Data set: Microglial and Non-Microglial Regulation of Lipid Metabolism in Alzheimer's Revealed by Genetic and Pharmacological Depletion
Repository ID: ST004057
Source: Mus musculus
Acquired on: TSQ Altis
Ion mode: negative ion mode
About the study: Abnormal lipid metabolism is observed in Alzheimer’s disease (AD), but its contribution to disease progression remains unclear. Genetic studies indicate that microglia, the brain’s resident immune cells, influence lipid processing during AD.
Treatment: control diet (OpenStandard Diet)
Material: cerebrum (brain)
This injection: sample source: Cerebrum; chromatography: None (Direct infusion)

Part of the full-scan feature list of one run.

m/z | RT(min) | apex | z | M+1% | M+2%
964.0 | 0.55 | 5.2e4 | - | - | -
697.5 | 0.55 | 5.0e4 | - | - | -
874.5 | 0.55 | 4.7e4 | - | - | -
757.2 | 0.56 | 8.4e4 | - | - | -
809.7 | 0.56 | 8.3e4 | - | - | -
818.3 | 0.56 | 7.7e4 | - | - | -
839.9 | 0.56 | 6.6e4 | - | - | -
734.0 | 0.56 | 6.6e4 | - | - | -
815.6 | 0.56 | 6.3e4 | - | - | -
843.5 | 0.56 | 6.2e4 | - | - | -
945.9 | 0.56 | 5.5e4 | 1 | 69 | -
861.2 | 0.56 | 5.4e4 | - | - | -
759.1 | 0.56 | 5.2e4 | - | - | -
831.8 | 0.56 | 5.0e4 | - | - | -
983.9 | 0.56 | 4.6e4 | 1 | 77 | -
933.7 | 0.56 | 3.9e4 | - | - | -
738.7 | 0.57 | 1.0e5 | - | - | -
736.6 | 0.57 | 9.0e4 | - | - | -
669.1 | 0.57 | 6.6e4 | - | - | -
978.9 | 0.57 | 6.1e4 | - | - | -
917.2 | 0.57 | 5.5e4 | 1 | 85 | -
980.9 | 0.57 | 4.3e4 | - | - | -
973.6 | 0.57 | 4.2e4 | - | - | -
716.3 | 0.59 | 8.7e4 | - | - | -
702.4 | 0.59 | 8.6e4 | - | - | -
698.0 | 0.59 | 7.8e4 | - | - | -
648.8 | 0.59 | 7.2e4 | - | - | -
664.1 | 0.59 | 7.2e4 | - | - | -
986.8 | 0.59 | 5.5e4 | - | - | -
954.7 | 0.59 | 4.9e4 | - | - | -
961.3 | 0.59 | 4.5e4 | - | - | -
959.6 | 0.59 | 4.3e4 | - | - | -
684.8 | 0.60 | 1.1e5 | - | - | -
775.7 | 0.60 | 1.1e5 | - | - | -
684.0 | 0.60 | 9.1e4 | - | - | -
613.8 | 0.60 | 8.9e4 | - | - | -
874.8 | 0.60 | 7.6e4 | - | - | -
603.5 | 0.60 | 6.9e4 | - | - | -
773.2 | 0.60 | 6.0e4 | - | - | -
638.5 | 0.60 | 5.9e4 | - | - | -
994.0 | 0.60 | 4.9e4 | - | - | -
918.6 | 0.60 | 4.8e4 | - | - | -
992.2 | 0.60 | 4.7e4 | - | - | -
999.2 | 0.60 | 4.7e4 | - | - | -
906.5 | 0.60 | 3.8e4 | - | - | -
681.2 | 0.61 | 9.2e4 | - | - | -
616.0 | 0.61 | 7.8e4 | - | - | -
724.5 | 0.61 | 7.0e4 | - | - | -
619.7 | 0.61 | 7.0e4 | - | - | -
864.8 | 0.61 | 6.1e4 | - | - | -
609.8 | 0.61 | 6.0e4 | - | - | -
807.6 | 0.61 | 5.9e4 | - | - | -
924.1 | 0.61 | 5.5e4 | - | - | -
949.4 | 0.61 | 4.8e4 | - | - | -
911.9 | 0.61 | 4.7e4 | - | - | -
873.1 | 0.61 | 4.6e4 | - | - | -
935.8 | 0.61 | 4.2e4 | - | - | -
674.5 | 0.63 | 7.0e4 | - | - | -
925.9 | 0.63 | 7.0e4 | - | - | -
902.7 | 0.63 | 6.7e4 | - | - | -
782.9 | 0.63 | 5.8e4 | - | - | -
940.0 | 0.63 | 5.8e4 | - | - | -
856.2 | 0.63 | 5.2e4 | - | - | -
707.3 | 0.63 | 5.0e4 | - | - | -
931.7 | 0.63 | 4.7e4 | - | - | -
797.0 | 0.64 | 8.6e4 | - | - | -
765.8 | 0.64 | 8.4e4 | - | - | -
659.2 | 0.64 | 7.7e4 | - | - | -
628.1 | 0.64 | 7.2e4 | - | - | -
730.8 | 0.64 | 7.1e4 | - | - | -
869.1 | 0.64 | 7.1e4 | - | - | -
879.0 | 0.64 | 6.8e4 | - | - | -
719.5 | 0.64 | 6.6e4 | - | - | -
646.5 | 0.64 | 6.6e4 | - | - | -
656.6 | 0.64 | 6.4e4 | - | - | -
714.7 | 0.64 | 6.3e4 | - | - | -
938.4 | 0.64 | 6.2e4 | - | - | -
907.9 | 0.64 | 4.4e4 | - | - | -
974.6 | 0.64 | 4.2e4 | - | - | -
962.9 | 0.64 | 4.1e4 | - | - | -
946.6 | 0.64 | 3.7e4 | - | - | -
810.5 | 0.65 | 1.0e5 | - | - | -
651.4 | 0.65 | 7.4e4 | - | - | -
861.4 | 0.65 | 6.8e4 | - | - | -
644.1 | 0.65 | 6.7e4 | - | - | -
919.0 | 0.65 | 5.0e4 | - | - | -
941.4 | 0.65 | 4.4e4 | - | - | -
932.0 | 0.65 | 3.9e4 | - | - | -
844.3 | 0.67 | 7.7e4 | - | - | -
680.4 | 0.67 | 6.6e4 | - | - | -
997.8 | 0.67 | 5.9e4 | - | - | -
718.4 | 0.67 | 5.6e4 | - | - | -
654.6 | 0.67 | 5.6e4 | - | - | -
642.5 | 0.67 | 5.5e4 | - | - | -
905.8 | 0.67 | 5.2e4 | - | - | -
828.9 | 0.67 | 5.1e4 | - | - | -
956.8 | 0.67 | 4.4e4 | - | - | -
697.6 | 0.67 | 4.2e4 | - | - | -
723.3 | 0.68 | 9.8e4 | - | - | -
601.3 | 0.68 | 9.6e4 | - | - | -
661.9 | 0.68 | 8.3e4 | - | - | -
695.3 | 0.68 | 7.6e4 | - | - | -
814.9 | 0.68 | 7.4e4 | - | - | -
812.9 | 0.68 | 7.2e4 | - | - | -
727.0 | 0.68 | 6.0e4 | - | - | -
970.5 | 0.68 | 5.1e4 | - | - | -
953.8 | 0.68 | 4.4e4 | - | - | -
977.7 | 0.68 | 3.8e4 | - | - | -
637.4 | 0.69 | 6.9e4 | - | - | -
793.9 | 0.69 | 6.7e4 | - | - | -
848.1 | 0.69 | 6.6e4 | - | - | -
933.4 | 0.69 | 6.3e4 | - | - | -
803.5 | 0.69 | 6.2e4 | - | - | -
681.6 | 0.69 | 5.5e4 | - | - | -
966.3 | 0.69 | 4.8e4 | - | - | -
929.3 | 0.69 | 4.8e4 | - | - | -
923.8 | 0.69 | 4.7e4 | - | - | -
968.0 | 0.69 | 4.0e4 | - | - | -
645.1 | 0.71 | 8.6e4 | - | - | -
743.1 | 0.71 | 6.8e4 | - | - | -
677.5 | 0.71 | 6.6e4 | - | - | -
742.0 | 0.71 | 6.0e4 | - | - | -
892.9 | 0.71 | 5.9e4 | - | - | -
910.6 | 0.71 | 5.8e4 | - | - | -
829.9 | 0.71 | 5.7e4 | - | - | -
627.3 | 0.71 | 5.7e4 | - | - | -
843.2 | 0.71 | 5.5e4 | - | - | -
861.0 | 0.71 | 5.5e4 | - | - | -
931.1 | 0.71 | 5.4e4 | - | - | -
824.7 | 0.72 | 8.1e4 | - | - | -
708.0 | 0.72 | 7.9e4 | - | - | -
758.5 | 0.72 | 7.8e4 | - | - | -
683.7 | 0.72 | 7.5e4 | - | - | -
691.3 | 0.72 | 7.5e4 | - | - | -
607.5 | 0.72 | 7.1e4 | - | - | -
639.5 | 0.72 | 6.5e4 | - | - | -
904.6 | 0.72 | 6.4e4 | - | - | -
782.4 | 0.72 | 6.1e4 | - | - | -
757.6 | 0.72 | 5.8e4 | - | - | -
952.6 | 0.72 | 5.7e4 | - | - | -
755.8 | 0.72 | 5.5e4 | - | - | -
805.9 | 0.72 | 5.5e4 | - | - | -
986.8 | 0.72 | 5.1e4 | 1 | 78 | -
879.9 | 0.72 | 4.4e4 | - | - | -
966.6 | 0.72 | 4.2e4 | - | - | -
935.2 | 0.72 | 4.1e4 | - | - | -
808.6 | 0.74 | 9.5e4 | - | - | -
721.0 | 0.74 | 7.6e4 | - | - | -
731.1 | 0.74 | 7.6e4 | - | - | -
660.5 | 0.74 | 7.5e4 | - | - | -
614.6 | 0.74 | 7.1e4 | - | - | -
622.8 | 0.74 | 6.9e4 | - | - | -
904.2 | 0.74 | 6.8e4 | - | - | -
785.3 | 0.74 | 6.6e4 | - | - | -
881.3 | 0.74 | 6.6e4 | 1 | 84 | -
629.3 | 0.74 | 6.2e4 | - | - | -
846.2 | 0.74 | 5.1e4 | - | - | -
944.2 | 0.74 | 4.2e4 | - | - | -
976.0 | 0.74 | 4.1e4 | - | - | -
974.9 | 0.74 | 3.2e4 | - | - | -
941.6 | 0.75 | 5.9e4 | - | - | -
819.0 | 0.75 | 5.7e4 | - | - | -
732.8 | 0.75 | 5.7e4 | - | - | -
636.3 | 0.75 | 5.5e4 | - | - | -
662.7 | 0.75 | 5.4e4 | - | - | -
938.0 | 0.75 | 5.3e4 | - | - | -
861.7 | 0.75 | 5.2e4 | - | - | -
893.6 | 0.75 | 5.1e4 | - | - | -
720.1 | 0.75 | 4.5e4 | - | - | -
964.5 | 0.75 | 4.0e4 | - | - | -
997.0 | 0.75 | 3.7e4 | - | - | -
995.3 | 0.75 | 3.6e4 | - | - | -
999.5 | 0.75 | 3.2e4 | - | - | -
658.7 | 0.76 | 9.3e4 | - | - | -
746.8 | 0.76 | 8.9e4 | - | - | -
648.2 | 0.76 | 7.3e4 | - | - | -
605.6 | 0.76 | 5.6e4 | - | - | -
917.1 | 0.76 | 5.4e4 | 1 | 69 | -
826.2 | 0.76 | 5.0e4 | - | - | -
969.5 | 0.76 | 5.0e4 | - | - | -
786.7 | 0.78 | 7.9e4 | - | - | -
814.2 | 0.78 | 6.1e4 | - | - | -
707.5 | 0.78 | 5.9e4 | - | - | -
655.5 | 0.78 | 5.8e4 | - | - | -
697.3 | 0.78 | 5.7e4 | - | - | -
757.1 | 0.78 | 5.4e4 | - | - | -
981.3 | 0.78 | 5.3e4 | - | - | -
955.2 | 0.78 | 4.3e4 | - | - | -
619.2 | 0.79 | 8.6e4 | - | - | -
646.5 | 0.79 | 8.1e4 | - | - | -
724.5 | 0.79 | 7.5e4 | - | - | -
876.3 | 0.79 | 7.2e4 | - | - | -
857.3 | 0.79 | 7.2e4 | - | - | -
847.0 | 0.79 | 6.9e4 | - | - | -
617.1 | 0.79 | 6.9e4 | - | - | -
807.8 | 0.79 | 6.5e4 | - | - | -
958.5 | 0.79 | 6.3e4 | - | - | -
635.9 | 0.79 | 6.0e4 | - | - | -
907.5 | 0.79 | 5.5e4 | - | - | -
802.7 | 0.79 | 5.0e4 | - | - | -
993.1 | 0.79 | 5.0e4 | - | - | -
979.4 | 0.79 | 4.5e4 | - | - | -
829.3 | 0.79 | 4.4e4 | - | - | -
923.1 | 0.79 | 3.9e4 | - | - | -
919.8 | 0.79 | 3.0e4 | - | - | -
606.4 | 0.80 | 1.1e5 | - | - | -
720.4 | 0.80 | 8.8e4 | - | - | -
708.6 | 0.80 | 8.7e4 | - | - | -
862.3 | 0.80 | 7.1e4 | - | - | -
853.4 | 0.80 | 7.0e4 | - | - | -
671.8 | 0.80 | 7.0e4 | - | - | -
997.6 | 0.80 | 6.1e4 | - | - | -
861.3 | 0.80 | 5.3e4 | - | - | -
950.7 | 0.80 | 5.3e4 | 1 | 66 | -
880.7 | 0.80 | 5.0e4 | - | - | -
914.6 | 0.80 | 4.8e4 | - | - | -
916.0 | 0.80 | 4.6e4 | - | - | -
896.5 | 0.80 | 4.5e4 | - | - | -
673.2 | 0.82 | 8.2e4 | - | - | -
942.4 | 0.82 | 8.0e4 | - | - | -
609.2 | 0.82 | 7.7e4 | - | - | -
610.3 | 0.82 | 7.2e4 | - | - | -
783.9 | 0.82 | 6.8e4 | - | - | -
884.2 | 0.82 | 5.9e4 | - | - | -
758.1 | 0.82 | 5.9e4 | - | - | -
743.7 | 0.82 | 5.7e4 | - | - | -
957.5 | 0.82 | 5.4e4 | - | - | -
959.9 | 0.82 | 4.4e4 | - | - | -
948.7 | 0.82 | 3.9e4 | - | - | -
749.0 | 0.83 | 8.7e4 | - | - | -
633.7 | 0.83 | 8.3e4 | - | - | -
964.9 | 0.83 | 6.3e4 | 1 | 89 | -
938.6 | 0.83 | 5.2e4 | - | - | -
996.3 | 0.83 | 4.2e4 | - | - | -
972.6 | 0.83 | 4.2e4 | - | - | -
980.0 | 0.83 | 4.1e4 | - | - | -
892.0 | 0.83 | 3.3e4 | - | - | -
886.9 | 0.84 | 8.6e4 | - | - | -
717.1 | 0.84 | 8.0e4 | - | - | -
731.5 | 0.84 | 6.3e4 | - | - | -
663.8 | 0.84 | 6.1e4 | - | - | -
721.7 | 0.84 | 5.5e4 | - | - | -
815.6 | 0.84 | 5.3e4 | - | - | -
952.0 | 0.84 | 4.6e4 | - | - | -
818.5 | 0.86 | 8.7e4 | - | - | -
661.3 | 0.86 | 7.0e4 | - | - | -
851.4 | 0.86 | 5.6e4 | - | - | -
990.8 | 0.86 | 4.5e4 | - | - | -
992.6 | 0.86 | 4.2e4 | - | - | -
662.3 | 0.87 | 7.3e4 | - | - | -
820.8 | 0.87 | 7.1e4 | - | - | -
839.8 | 0.87 | 6.7e4 | - | - | -
799.4 | 0.87 | 6.6e4 | - | - | -
823.1 | 0.87 | 5.4e4 | - | - | -
936.1 | 0.87 | 5.0e4 | - | - | -
980.8 | 0.87 | 4.6e4 | - | - | -
972.3 | 0.87 | 3.9e4 | - | - | -
838.1 | 0.88 | 6.6e4 | - | - | -
909.1 | 0.88 | 4.1e4 | - | - | -
958.9 | 0.88 | 3.9e4 | - | - | -
882.2 | 0.88 | 3.6e4 | - | - | -
754.5 | 0.90 | 9.7e4 | - | - | -
640.3 | 0.90 | 7.8e4 | - | - | -
898.2 | 0.90 | 5.3e4 | - | - | -
997.2 | 0.90 | 5.1e4 | 1 | 76 | -
957.1 | 0.90 | 4.9e4 | - | - | -
854.2 | 0.91 | 7.1e4 | 1 | 70 | -
828.1 | 0.91 | 6.8e4 | - | - | -
771.9 | 0.92 | 6.1e4 | - | - | -
732.5 | 0.92 | 5.8e4 | - | - | -
976.0 | 0.92 | 4.8e4 | - | - | -
843.7 | 0.92 | 3.9e4 | - | - | -
712.6 | 0.94 | 8.9e4 | - | - | -
982.9 | 0.94 | 5.9e4 | - | - | -
711.6 | 0.94 | 5.8e4 | - | - | -
719.2 | 0.95 | 6.3e4 | - | - | -
952.9 | 0.95 | 4.7e4 | - | - | -
